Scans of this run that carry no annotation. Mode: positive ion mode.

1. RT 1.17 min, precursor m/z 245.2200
234.0843 132
229.9850 50
227.1463 404
226.0400 218
224.9278 63
223.9423 56
217.0163 999
215.0399 206
208.1469 115
207.0392 186
201.1157 71
200.2375 62
200.0211 62
197.1700 59
196.0219 82
189.0926 76
186.1996 390
185.0460 104
183.0762 156
175.0531 62
172.0961 49
160.0220 55
149.8656 66
142.0844 80
121.1372 140
120.0528 955
118.8654 93
109.1151 81

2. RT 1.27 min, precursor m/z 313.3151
298.0070 210
297.1099 169
296.1275 314
295.0961 437
293.9648 296
293.1506 841
276.2978 169
269.0414 288
266.9481 202
265.9244 235
257.1301 470
254.3062 157
253.0317 212
251.9750 338
240.1162 177
239.2069 495
237.1451 183
235.0905 187
207.1347 406
193.1782 182
189.0477 253
173.0440 155
151.0515 234
145.0210 256
136.9980 172
133.0877 400
130.0215 158
109.1434 999

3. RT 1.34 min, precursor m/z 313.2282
310.3647 451
303.0231 208
297.2238 426
295.1716 579
294.9496 495
293.1654 999
277.9488 338
277.1014 419
269.1122 535
266.9258 205
257.1190 450
256.8970 312
252.9537 219
252.0064 283
251.0844 214
241.0477 213
239.2428 664
237.1807 612
221.0999 403
213.1609 351
194.9417 316
172.1873 224
171.1169 247
135.1086 626
132.9401 688
128.8969 206
123.0223 274
103.0995 357

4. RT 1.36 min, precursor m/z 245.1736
227.0835 137
226.8696 118
226.0746 221
225.0130 167
217.0739 696
216.1158 125
215.0896 282
209.0844 76
207.1156 91
200.0027 167
199.0530 101
197.0098 111
187.2223 204
187.0303 88
186.1897 608
185.0422 353
182.9596 95
181.0649 64
174.9905 169
172.9282 92
172.0397 104
164.9908 68
151.9587 70
135.1465 78
130.9175 141
120.0552 999
109.0525 63
102.0472 71

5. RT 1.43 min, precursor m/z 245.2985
230.0846 97
227.8944 23
227.0919 148
226.1852 21
225.9913 27
224.9827 160
223.2428 76
220.2760 159
217.0672 480
215.1688 137
211.9594 29
209.0532 103
207.0528 30
202.8799 86
200.0740 136
198.9950 95
189.1776 33
186.2065 265
185.0273 111
172.0822 130
171.1158 84
166.9598 48
166.0843 33
163.1157 75
158.8345 63
154.0972 189
130.9440 87
120.0781 999

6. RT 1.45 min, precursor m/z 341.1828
328.0060 208
325.2077 271
324.9263 250
324.2051 173
323.1379 682
322.1543 599
321.9372 357
321.2605 343
319.1318 298
317.1739 193
313.9572 276
300.0067 806
298.9678 194
297.8837 248
297.1779 249
294.9977 182
294.2681 249
285.1644 487
265.2175 999
247.0757 271
242.0923 199
223.0616 230
206.1983 277
165.1906 355
161.0845 195
136.9916 212
135.0536 205
102.9138 217

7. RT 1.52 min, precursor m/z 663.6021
644.7794 37
643.9287 54
642.7995 46
630.2719 34
627.9406 29
626.7779 28
616.8215 36
609.2669 65
608.2923 345
607.8560 54
607.5944 45
607.3281 999
606.3978 25
601.0204 26
600.0110 49
598.8904 38
584.8052 29
553.5093 34
553.2455 33
552.9824 28
552.3318 283
551.4739 72
551.2457 719
533.4932 41
522.0199 39
501.0653 27
496.2162 170
495.2331 364

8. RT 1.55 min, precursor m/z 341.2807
328.3657 241
325.7438 352
324.0146 582
323.0294 429
322.2810 883
321.8613 673
318.2630 415
313.1582 235
312.2182 281
310.8968 228
310.2714 350
300.8644 311
300.2405 311
299.9253 435
265.2788 999
251.9111 240
247.1413 296
243.1966 576
223.0845 395
208.9594 390
173.1805 266
167.0532 284
165.0548 553
143.1510 398
139.1413 566
135.0500 218
125.1072 243
123.0401 283

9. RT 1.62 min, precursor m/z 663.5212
658.3389 30
650.4282 23
646.0782 38
645.7177 30
643.9557 26
641.5234 28
629.8317 27
618.8172 41
608.6683 27
608.3110 228
608.0380 36
607.3077 999
571.2343 24
553.3713 74
552.2670 297
551.6135 30
551.2925 757
549.6165 28
548.0220 27
535.6172 21
497.3004 22
496.2198 248
495.2542 350
478.8525 33
465.8282 30
335.1684 23

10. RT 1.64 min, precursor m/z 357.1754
355.1470 206
347.8746 303
343.2061 206
341.1541 178
340.8622 253
339.0736 818
337.9888 280
337.3312 198
337.1086 534
328.1432 190
316.2718 334
314.9907 409
313.1248 330
283.1873 284
282.1445 184
269.0451 438
265.2513 303
264.0509 276
263.1133 559
250.9674 212
247.1942 289
209.0219 236
195.0302 582
189.0665 382
178.9487 215
162.9756 217
145.0974 394
132.9832 999

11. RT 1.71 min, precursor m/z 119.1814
107.9278 999

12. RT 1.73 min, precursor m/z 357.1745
339.1415 676
338.1374 304
337.1406 624
320.0218 176
313.9928 205
313.1332 342
312.8366 253
312.0403 216
310.8647 284
295.1033 281
290.2093 281
280.8976 176
279.8969 162
269.0703 319
265.1725 643
263.1296 181
251.0647 442
245.1690 371
239.9395 320
217.1464 166
206.9954 173
205.8983 275
195.0008 175
188.9393 366
173.0218 263
151.0421 340
145.1097 173
133.1034 999

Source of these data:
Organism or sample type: Fungi
Instrument: amaZon X
Preparation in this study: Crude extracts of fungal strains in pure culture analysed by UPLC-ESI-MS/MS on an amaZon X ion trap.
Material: crude extract of pure fungal culture
Method: UPLC-ESI-MS/MS, amaZon X
Setting: root endosphere isolate
Study: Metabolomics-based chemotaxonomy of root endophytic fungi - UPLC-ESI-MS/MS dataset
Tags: Endophytes, Fungi
